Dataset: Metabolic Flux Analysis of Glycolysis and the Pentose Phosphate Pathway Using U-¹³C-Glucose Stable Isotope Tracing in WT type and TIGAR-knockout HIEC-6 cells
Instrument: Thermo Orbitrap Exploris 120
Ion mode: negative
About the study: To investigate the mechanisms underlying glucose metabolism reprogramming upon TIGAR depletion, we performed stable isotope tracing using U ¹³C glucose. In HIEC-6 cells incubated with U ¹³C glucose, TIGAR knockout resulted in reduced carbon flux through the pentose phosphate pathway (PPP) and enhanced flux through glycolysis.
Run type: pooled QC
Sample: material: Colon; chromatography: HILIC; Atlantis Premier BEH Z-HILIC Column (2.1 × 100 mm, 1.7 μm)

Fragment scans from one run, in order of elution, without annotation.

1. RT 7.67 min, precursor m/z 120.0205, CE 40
61.988 [9]  66.010 [14]  93.021 [100]

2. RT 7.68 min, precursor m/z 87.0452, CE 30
82.153 [24]  82.921 [26]  87.045 [100]

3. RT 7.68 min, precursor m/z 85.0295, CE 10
84.951 [15]  84.991 [100]  85.004 [70]  85.030 [13]

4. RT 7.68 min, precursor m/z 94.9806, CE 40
76.970 [100]  77.915 [8]  94.980 [65]

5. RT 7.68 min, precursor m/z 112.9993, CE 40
68.996 [100]  113.000 [52]

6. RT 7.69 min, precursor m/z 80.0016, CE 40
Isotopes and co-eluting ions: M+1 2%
58.896 [2]  60.901 [3]  61.508 [3]  65.530 [2]  80.002 [100]

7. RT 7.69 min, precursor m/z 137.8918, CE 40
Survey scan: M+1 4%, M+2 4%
100.926 [3]  108.021 [2]  137.892 [100]

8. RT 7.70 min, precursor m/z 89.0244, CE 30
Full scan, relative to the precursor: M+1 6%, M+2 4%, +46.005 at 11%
53.693 [4]  62.444 [4]  89.024 [100]

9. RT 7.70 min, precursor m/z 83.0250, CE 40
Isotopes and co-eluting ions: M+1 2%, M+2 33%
52.128 [6]  53.246 [6]  61.361 [6]  83.025 [100]

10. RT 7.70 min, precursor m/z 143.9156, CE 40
61.988 [100]  65.003 [4]  90.010 [6]  99.926 [85]  117.021 [15]  143.916 [8]

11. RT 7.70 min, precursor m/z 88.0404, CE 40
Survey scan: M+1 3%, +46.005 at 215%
51.534 [9]  52.953 [8]  79.919 [11]  88.040 [100]

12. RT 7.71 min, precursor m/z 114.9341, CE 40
84.939 [1]  97.931 [21]  114.934 [100]

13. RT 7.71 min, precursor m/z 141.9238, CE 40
59.014 [40]  60.017 [45]  99.926 [33]  141.924 [100]

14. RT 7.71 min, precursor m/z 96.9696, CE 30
78.959 [100]  96.970 [61]

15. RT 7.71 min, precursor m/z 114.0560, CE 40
97.932 [100]  99.047 [14]  114.056 [90]

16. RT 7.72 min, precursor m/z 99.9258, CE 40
57.502 [2]  62.144 [2]  73.728 [2]  99.926 [100]

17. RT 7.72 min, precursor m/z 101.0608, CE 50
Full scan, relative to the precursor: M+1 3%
61.947 [4]  101.061 [100]

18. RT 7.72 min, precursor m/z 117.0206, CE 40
99.926 [100]  117.021 [8]

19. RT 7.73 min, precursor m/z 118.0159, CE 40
90.010 [13]  100.926 [100]  118.016 [37]

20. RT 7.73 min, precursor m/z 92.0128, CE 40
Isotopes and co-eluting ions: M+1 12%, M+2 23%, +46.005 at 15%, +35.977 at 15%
63.982 [24]  65.015 [84]  66.010 [100]

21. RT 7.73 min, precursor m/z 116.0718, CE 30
99.926 [100]  116.072 [35]

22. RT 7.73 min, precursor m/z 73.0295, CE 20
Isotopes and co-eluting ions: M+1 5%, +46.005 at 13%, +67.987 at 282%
50.689 [100]

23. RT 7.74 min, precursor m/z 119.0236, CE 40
60.975 [6]  61.988 [6]  66.010 [58]  76.970 [53]  92.013 [14]  93.021 [15]  94.981 [10]  99.926 [10]  101.924 [100]

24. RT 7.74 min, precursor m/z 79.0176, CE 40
53.472 [11]  64.859 [10]  79.018 [100]

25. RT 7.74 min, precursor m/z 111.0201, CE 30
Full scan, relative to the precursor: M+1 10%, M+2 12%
62.027 [17]  68.999 [15]  111.020 [100]

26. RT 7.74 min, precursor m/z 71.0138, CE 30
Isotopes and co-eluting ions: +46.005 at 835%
54.458 [31]  71.014 [100]

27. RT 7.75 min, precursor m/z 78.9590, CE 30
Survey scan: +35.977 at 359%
67.659 [3]  78.959 [100]

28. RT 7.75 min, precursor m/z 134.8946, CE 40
66.010 [1]  99.926 [5]  134.895 [100]

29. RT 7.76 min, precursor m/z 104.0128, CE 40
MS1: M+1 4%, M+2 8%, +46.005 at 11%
73.835 [5]  104.013 [100]

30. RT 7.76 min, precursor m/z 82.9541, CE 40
66.959 [4]  82.954 [100]

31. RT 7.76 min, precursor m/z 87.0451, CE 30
87.009 [19]  87.045 [100]

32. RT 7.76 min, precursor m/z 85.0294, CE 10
84.952 [15]  84.991 [100]  85.004 [73]  85.030 [11]

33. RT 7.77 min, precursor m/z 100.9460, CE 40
100.926 [20]  100.946 [64]  101.024 [4]  101.061 [100]

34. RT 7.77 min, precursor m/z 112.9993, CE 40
68.996 [100]  112.999 [50]

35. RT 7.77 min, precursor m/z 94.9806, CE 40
76.970 [100]  94.981 [89]

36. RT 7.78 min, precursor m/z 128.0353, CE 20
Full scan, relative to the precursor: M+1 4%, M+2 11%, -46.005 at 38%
57.103 [3]  59.867 [3]  76.445 [4]  128.035 [100]

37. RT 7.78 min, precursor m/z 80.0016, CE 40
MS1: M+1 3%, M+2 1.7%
50.291 [2]  67.972 [3]  80.002 [100]

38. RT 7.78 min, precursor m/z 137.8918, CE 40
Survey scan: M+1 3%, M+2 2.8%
100.926 [5]  137.892 [100]

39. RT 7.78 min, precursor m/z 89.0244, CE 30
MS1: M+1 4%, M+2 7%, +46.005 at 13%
50.140 [4]  53.421 [3]  89.025 [100]

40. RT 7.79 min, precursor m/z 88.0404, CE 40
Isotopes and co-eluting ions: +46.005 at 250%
53.399 [10]  70.498 [9]  72.226 [10]  88.040 [100]
